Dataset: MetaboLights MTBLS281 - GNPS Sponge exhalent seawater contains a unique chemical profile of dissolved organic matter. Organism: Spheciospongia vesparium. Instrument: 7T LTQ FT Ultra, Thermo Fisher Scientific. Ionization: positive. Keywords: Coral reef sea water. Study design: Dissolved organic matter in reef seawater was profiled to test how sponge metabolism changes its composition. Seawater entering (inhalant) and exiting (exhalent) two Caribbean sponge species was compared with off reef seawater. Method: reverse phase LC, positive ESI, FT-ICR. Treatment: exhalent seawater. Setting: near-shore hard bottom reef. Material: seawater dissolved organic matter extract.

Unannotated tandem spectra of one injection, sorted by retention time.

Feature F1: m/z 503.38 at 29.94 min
192.967 183
443.173 171
444.360 348
459.137 295
460.297 293
476.187 220
485.239 978
486.078 290
486.772 201
487.280 999

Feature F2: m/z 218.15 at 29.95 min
162.105 233
175.085 344
176.075 584
177.126 428
189.171 216
190.109 581
191.019 222
200.056 999
201.092 495
203.082 313

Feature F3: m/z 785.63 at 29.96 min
405.186 364
414.975 408
550.764 358
670.475 352
683.287 647
717.113 399
725.280 680
727.272 505
741.328 370
743.342 999

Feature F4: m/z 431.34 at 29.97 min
294.941 84
362.772 346
369.099 87
371.211 172
385.239 154
387.235 193
388.155 171
403.271 120
413.212 999
414.056 245

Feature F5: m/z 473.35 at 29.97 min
412.261 108
413.247 798
429.150 192
430.239 157
431.268 999
438.134 124
443.263 106
445.214 124
455.160 463
456.131 373

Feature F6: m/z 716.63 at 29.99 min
446.943 244
575.440 740
576.429 357
589.211 328
642.781 332
647.811 239
658.418 335
687.209 249
698.311 999
699.131 576

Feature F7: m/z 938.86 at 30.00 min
431.105 999
532.250 215
814.345 161
833.592 183
869.961 810
871.030 160
878.600 264
910.488 306
920.246 219
921.108 262

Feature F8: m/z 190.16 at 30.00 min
119.992 690
120.915 466
133.990 518
147.936 441
148.980 816
161.031 210
162.112 581
171.937 722
173.007 999
175.064 648

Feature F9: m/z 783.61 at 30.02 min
404.229 320
518.025 281
653.632 334
655.201 237
665.869 275
714.792 475
715.488 273
721.411 252
765.297 999
765.845 595

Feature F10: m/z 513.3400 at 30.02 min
425.210 179
441.262 363
451.294 218
454.348 168
467.206 169
469.213 491
481.231 164
485.337 201
495.203 999
496.203 487

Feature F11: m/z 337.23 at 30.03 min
277.201 189
278.127 434
279.187 196
291.177 236
292.009 199
293.055 284
296.060 169
309.295 232
319.144 999
320.125 665

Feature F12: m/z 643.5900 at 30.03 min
317.163 238
517.086 275
559.310 235
597.112 239
597.916 308
598.971 390
599.957 874
614.784 323
625.258 999
626.252 290

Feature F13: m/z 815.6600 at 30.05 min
319.054 148
327.123 118
505.241 134
513.055 128
546.361 137
683.045 190
687.684 274
702.448 145
757.419 999
773.313 174

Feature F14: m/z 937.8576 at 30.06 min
315.306 852
412.470 769
429.349 759
562.077 999
581.925 900
809.547 785
872.788 825
893.664 933
895.320 896
918.931 850

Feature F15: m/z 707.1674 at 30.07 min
531.287 298
537.228 321
575.208 353
580.333 276
626.485 307
628.839 264
639.109 325
661.337 587
688.789 999
689.355 670

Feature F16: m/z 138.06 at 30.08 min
60.043 30
94.947 215
95.951 228
96.958 999
97.867 66
108.860 121
111.084 178
120.063 34
120.949 326
123.043 39

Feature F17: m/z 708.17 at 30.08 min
420.145 98
448.401 106
562.564 114
564.976 98
647.276 117
662.351 107
663.388 999
664.398 101
689.367 298
690.437 131

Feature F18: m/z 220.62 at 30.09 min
162.006 244
176.114 255
177.045 292
178.068 368
179.045 220
192.117 241
193.111 212
202.012 734
203.063 999
204.073 703

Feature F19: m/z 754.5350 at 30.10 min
571.372 174
695.294 999
736.247 41

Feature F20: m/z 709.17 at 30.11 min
402.161 141
435.232 175
573.051 234
607.193 164
641.408 173
663.096 999
664.191 489
673.347 152
690.469 404
691.228 448

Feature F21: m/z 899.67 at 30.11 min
479.508 406
515.442 727
532.980 484
540.162 470
685.348 371
707.680 444
763.046 618
771.438 358
853.046 999
860.959 561

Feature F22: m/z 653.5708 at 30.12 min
317.865 176
383.235 512
584.887 230
592.406 183
594.345 283
609.377 326
610.394 263
635.156 999
635.784 470
636.357 369

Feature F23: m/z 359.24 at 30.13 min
285.174 168
300.105 211
313.065 255
314.058 305
315.147 191
316.060 156
331.115 200
340.221 264
341.173 999
342.130 612

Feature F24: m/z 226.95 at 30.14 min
90.879 75
158.864 999
167.166 53
177.151 49
184.055 53
185.155 57
197.953 66
199.079 173
208.113 220
209.148 208

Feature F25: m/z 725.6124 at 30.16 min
431.096 999
445.121 195
449.199 228
471.945 123
473.193 104
643.420 96
696.814 122
707.387 223
708.596 106
711.431 87

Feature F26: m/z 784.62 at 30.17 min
399.288 727
402.270 627
423.425 501
428.403 460
438.263 464
439.113 363
722.445 391
723.448 461
740.251 436
766.442 999

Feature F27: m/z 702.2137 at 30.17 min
341.112 316
356.956 287
371.148 268
428.925 999
445.087 552
459.201 314
658.416 452
665.391 376
683.459 541
684.191 404

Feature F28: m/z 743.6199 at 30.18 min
489.365 297
549.316 140
675.195 189
683.258 216
685.344 117
697.586 206
699.747 154
700.341 170
725.530 999
727.517 132

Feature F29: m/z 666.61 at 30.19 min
354.730 648
355.331 799
369.228 957
518.466 618
595.310 632
602.497 642
619.972 710
648.311 970
649.157 999
649.688 838

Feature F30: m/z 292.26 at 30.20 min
219.143 999
222.095 43
234.027 45
246.023 77
251.081 46
264.209 74
265.217 52
274.154 329
275.110 133
276.116 44

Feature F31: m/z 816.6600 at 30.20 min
505.370 189
519.613 155
578.597 184
644.351 145
648.918 228
715.797 189
726.296 195
748.138 285
757.456 265
758.393 999

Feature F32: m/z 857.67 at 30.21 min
457.132 152
518.124 177
526.528 192
690.642 158
729.381 204
742.064 205
757.020 252
757.541 193
815.370 999
839.408 289

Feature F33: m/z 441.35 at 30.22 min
381.167 303
382.268 398
383.251 269
395.115 246
396.295 470
397.247 409
398.126 277
405.232 229
423.130 919
424.103 999

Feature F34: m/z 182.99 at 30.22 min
101.021 138
124.040 37
137.952 40
140.991 51
141.827 999
155.012 45
164.965 99
166.085 95

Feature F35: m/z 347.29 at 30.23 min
174.137 842
214.173 999
301.187 176
302.284 140
303.094 197
304.308 137
319.081 146
320.162 168
329.190 726
330.113 683

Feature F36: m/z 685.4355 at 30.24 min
481.221 547
557.527 999
599.807 536
609.327 373
616.663 613
621.816 495
625.624 395
639.089 721
666.447 694
667.397 946

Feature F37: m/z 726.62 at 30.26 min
350.984 199
430.990 632
432.079 999
490.498 228
506.745 219
628.043 316
658.745 261
666.489 249
682.427 505
708.488 298

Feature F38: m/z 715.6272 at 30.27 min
410.971 229
459.945 228
549.739 267
578.962 310
620.825 173
647.062 269
668.903 260
673.248 234
697.137 999
697.956 170

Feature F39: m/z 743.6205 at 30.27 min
429.343 210
448.249 235
455.265 255
603.675 257
617.243 314
659.072 311
676.716 206
677.307 212
698.177 379
726.404 999

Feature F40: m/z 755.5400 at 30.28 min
385.468 67
438.150 67
571.343 95
572.560 127
627.447 184
695.455 437
696.322 999
719.332 166
737.370 163
738.116 73

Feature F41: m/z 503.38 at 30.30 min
192.915 230
442.122 138
456.923 150
459.319 186
467.188 111
476.286 143
484.990 507
485.504 152
486.166 247
487.131 999

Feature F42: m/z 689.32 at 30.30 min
421.247 338
477.384 479
485.152 555
561.237 493
562.670 420
625.352 443
642.794 651
644.750 316
671.308 999
672.215 428

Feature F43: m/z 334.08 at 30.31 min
272.185 222
273.108 193
276.054 189
288.133 307
290.199 267
292.080 195
306.133 429
315.087 371
316.132 999
317.101 309

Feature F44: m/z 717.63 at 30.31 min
258.203 323
312.076 334
629.097 383
633.970 489
644.329 378
645.490 393
648.935 684
657.529 540
670.816 376
699.294 999

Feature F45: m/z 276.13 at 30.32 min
190.024 171
206.065 192
216.145 300
217.170 213
230.157 199
232.121 297
234.052 255
248.093 278
258.134 999
259.108 233

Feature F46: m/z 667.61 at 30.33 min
301.148 372
388.415 336
409.132 516
488.311 384
532.007 604
540.483 487
620.535 438
624.165 519
649.461 440
650.505 999

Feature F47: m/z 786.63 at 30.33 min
460.256 369
592.288 376
659.187 419
663.333 370
666.511 334
668.589 280
683.754 411
728.402 453
744.338 999
750.196 288

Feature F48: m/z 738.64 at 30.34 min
468.306 398
576.410 548
610.716 790
657.171 458
677.214 624
691.898 999
695.296 379
720.283 701
721.405 783
722.903 490

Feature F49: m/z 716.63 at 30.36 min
364.284 465
463.103 492
558.295 538
599.152 454
648.582 760
658.465 422
672.604 453
689.243 430
698.563 448
699.285 999

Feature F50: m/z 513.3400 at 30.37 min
377.010 134
413.223 189
441.133 169
445.019 180
454.310 167
455.156 150
469.427 234
485.205 151
495.118 999
496.344 545

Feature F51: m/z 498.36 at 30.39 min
359.976 69
436.919 91
438.400 839
452.202 88
454.346 127
455.266 176
470.285 77
471.271 95
480.202 999
481.164 327

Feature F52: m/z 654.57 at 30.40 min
281.325 151
382.989 349
426.114 163
574.409 162
584.331 170
608.148 185
609.285 228
622.699 152
636.470 999
637.347 270

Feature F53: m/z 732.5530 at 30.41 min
374.300 519
436.445 385
445.318 280
548.314 255
604.299 999
664.315 274
686.114 378
688.207 776
714.379 510
714.959 575

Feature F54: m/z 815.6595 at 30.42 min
361.275 254
434.082 183
725.320 383
741.319 188
755.497 228
756.895 211
757.435 623
773.422 999
775.307 282
797.175 254

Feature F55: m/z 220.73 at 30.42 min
164.156 178
177.097 310
178.065 280
179.036 280
191.087 200
192.027 237
193.038 197
202.059 780
203.038 999
204.045 656

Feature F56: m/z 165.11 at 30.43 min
82.928 238
121.934 105
123.026 327
123.900 850
137.093 76
137.978 78
146.909 158
147.986 999

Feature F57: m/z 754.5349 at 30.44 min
471.106 50
549.307 33
571.536 332
622.582 31
636.861 39
686.652 74
695.411 999
708.127 73
737.368 77
745.391 32

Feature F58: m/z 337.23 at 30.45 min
266.116 165
291.169 161
292.080 134
293.263 146
294.127 135
295.108 141
301.133 148
309.123 192
319.127 999
320.103 414

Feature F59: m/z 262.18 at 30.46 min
202.145 107
204.001 100
216.202 135
217.075 90
218.111 182
219.136 131
220.020 107
234.049 206
244.124 999
245.090 234

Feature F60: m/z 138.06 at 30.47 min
81.901 107
95.038 63
95.885 347
96.887 999
109.949 436
111.039 145
119.866 141
125.102 120

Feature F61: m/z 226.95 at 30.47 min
158.882 999
166.075 45
167.125 52
184.093 72
185.099 55
198.046 69
199.069 93
207.998 87
209.044 117
210.135 60

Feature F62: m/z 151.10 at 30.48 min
68.905 221
95.007 195
95.957 112
107.982 165
109.005 252
110.012 515
110.989 93
123.099 308
132.964 615
134.004 999

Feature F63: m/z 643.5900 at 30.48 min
367.205 290
515.402 339
527.227 398
575.215 999
587.115 435
588.323 309
599.902 400
625.220 386
625.882 444
626.493 459

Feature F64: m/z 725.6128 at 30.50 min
428.761 242
431.090 999
445.293 160
449.181 367
473.359 150
598.441 181
651.199 140
665.468 171
679.071 240
707.352 386

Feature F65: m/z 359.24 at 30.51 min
274.201 181
300.083 214
301.188 189
314.207 256
315.220 197
316.191 336
331.199 204
340.273 526
341.181 999
342.203 659

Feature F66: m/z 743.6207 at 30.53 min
299.238 197
377.457 339
485.004 212
549.248 163
561.107 253
602.569 359
615.289 293
698.660 302
725.322 999
726.388 903

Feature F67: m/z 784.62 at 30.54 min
454.002 386
482.150 363
551.747 367
563.350 356
626.125 410
668.612 489
738.312 428
738.883 464
739.405 425
766.492 999

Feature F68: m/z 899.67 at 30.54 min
409.323 177
553.141 257
579.200 167
597.134 223
814.261 349
823.354 439
839.388 235
863.150 170
881.079 999
881.869 184

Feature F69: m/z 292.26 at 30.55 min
219.142 999
233.114 66
233.984 44
247.247 37
248.199 42
250.130 51
264.255 50
265.237 37
274.175 263
275.117 172

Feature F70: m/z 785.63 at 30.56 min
431.390 228
489.499 310
537.878 291
683.238 506
716.921 234
723.574 293
727.694 562
743.258 999
766.506 222
767.134 411

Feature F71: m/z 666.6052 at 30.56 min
477.167 476
507.361 584
539.133 484
597.867 367
602.035 949
608.496 359
623.322 552
630.395 319
648.467 999
649.437 563

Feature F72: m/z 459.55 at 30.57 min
359.124 209
413.261 313
414.146 255
415.132 335
416.298 295
423.096 214
431.195 269
432.340 224
441.244 943
442.136 999

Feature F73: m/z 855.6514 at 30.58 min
431.140 364
502.607 568
547.309 324
573.395 326
595.390 482
605.354 405
718.666 999
724.436 336
837.243 628
839.591 364

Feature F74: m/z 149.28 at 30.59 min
105.031 37
106.988 523
107.917 999
109.059 111
120.944 372
122.143 86
132.880 46
134.119 46
135.004 74

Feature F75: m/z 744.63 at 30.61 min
427.670 370
564.845 206
568.508 132
571.262 160
607.943 173
648.602 158
672.812 158
708.819 198
726.297 999
727.131 180

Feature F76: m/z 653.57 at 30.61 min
389.448 472
467.275 688
525.388 439
585.216 673
593.829 553
608.202 474
609.312 895
610.304 999
635.330 939
636.327 513

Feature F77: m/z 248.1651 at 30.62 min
189.112 145
190.152 163
191.183 152
202.194 155
203.979 220
205.065 237
206.124 318
207.091 156
230.106 999
231.124 295

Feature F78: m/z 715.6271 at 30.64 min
480.272 384
587.413 447
630.599 568
634.914 343
657.321 621
669.197 389
679.420 335
697.104 999
698.247 424
707.134 519

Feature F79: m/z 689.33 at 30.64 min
341.165 448
365.168 402
481.431 385
503.254 696
529.200 457
587.187 546
632.030 470
643.285 552
645.507 683
671.273 999

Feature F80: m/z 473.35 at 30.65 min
405.183 311
413.244 999
414.059 125
428.972 99
429.481 101
430.079 190
431.276 941
446.230 123
455.296 601
456.086 399

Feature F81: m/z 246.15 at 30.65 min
186.883 247
188.153 189
190.019 509
204.091 261
205.014 304
215.039 235
218.120 267
228.113 999
229.121 326
231.193 236

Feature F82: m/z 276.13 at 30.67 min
216.087 203
218.107 213
230.068 312
231.085 151
232.074 237
233.083 265
247.144 146
248.191 316
258.143 999
259.135 279

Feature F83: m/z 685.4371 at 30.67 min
403.211 306
427.099 198
639.502 193
641.438 589
642.374 204
648.565 240
649.227 194
657.336 407
666.453 360
667.348 999

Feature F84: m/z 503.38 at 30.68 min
343.166 240
394.295 249
435.032 263
445.262 307
457.425 262
459.321 241
467.159 219
485.070 903
486.202 545
487.140 999

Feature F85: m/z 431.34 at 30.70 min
294.765 105
362.728 389
371.094 51
372.370 108
373.252 62
385.027 93
386.268 45
387.303 52
413.208 999
414.181 160

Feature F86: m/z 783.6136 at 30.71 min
494.480 300
578.884 396
647.249 493
651.072 419
663.325 287
715.123 364
726.532 332
730.493 449
739.396 487
765.355 999

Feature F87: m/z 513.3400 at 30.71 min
295.181 187
411.225 251
441.253 393
445.093 338
467.140 431
468.801 228
470.192 407
486.282 346
495.230 999
496.141 606

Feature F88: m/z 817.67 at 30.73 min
680.910 447
689.300 500
701.297 382
748.935 491
759.321 426
771.054 359
775.417 621
776.961 343
799.402 999
801.191 536

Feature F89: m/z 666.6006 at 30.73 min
428.988 208
530.504 193
562.755 189
598.932 273
606.808 206
620.808 220
623.226 428
639.216 290
649.288 999
650.212 461

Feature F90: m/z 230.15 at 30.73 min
174.137 30
186.130 47
188.096 51
189.105 44
202.186 67
212.132 105
213.119 40
215.159 40
216.150 25
230.149 999

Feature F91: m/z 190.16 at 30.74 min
107.936 251
120.036 413
120.947 216
133.978 298
147.957 546
148.955 999
162.130 422
172.081 542
173.112 786
175.116 140

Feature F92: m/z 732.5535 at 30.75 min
402.188 652
488.784 876
496.320 808
530.393 692
626.996 550
674.887 656
686.737 999
696.305 828
714.561 617
715.517 561

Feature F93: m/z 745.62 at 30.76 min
371.158 630
417.332 865
572.982 580
573.939 522
686.640 764
698.986 999
700.171 478
709.578 620
727.098 742
735.902 677

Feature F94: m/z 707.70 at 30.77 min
402.402 510
497.357 558
622.274 624
622.872 734
663.372 621
671.625 768
675.540 727
689.328 503
690.099 999
692.131 508

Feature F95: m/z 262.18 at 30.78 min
201.981 122
203.014 133
216.024 166
218.033 109
219.132 139
220.055 110
234.093 236
244.156 999
245.145 320
247.154 101

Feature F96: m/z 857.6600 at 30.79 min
459.788 202
477.363 301
584.816 206
620.915 520
725.391 807
729.053 309
777.635 245
789.293 292
790.130 218
815.649 999

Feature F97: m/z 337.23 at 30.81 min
277.173 185
278.081 188
279.024 165
293.253 238
295.280 188
296.051 250
309.197 234
309.995 149
319.098 999
320.182 556

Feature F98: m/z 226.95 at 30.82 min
90.891 94
158.889 999
166.018 52
167.128 45
184.011 56
198.169 48
199.163 78
208.209 182
209.118 143
211.178 39

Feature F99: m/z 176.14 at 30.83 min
93.936 238
105.902 279
133.114 316
134.085 838
134.934 999
147.096 439
148.017 313
157.952 308
158.922 728
161.095 873

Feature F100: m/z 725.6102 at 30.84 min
431.263 999
435.073 102
445.197 182
449.095 275
473.416 213
665.568 114
679.188 93
681.253 165
707.096 100
707.638 218
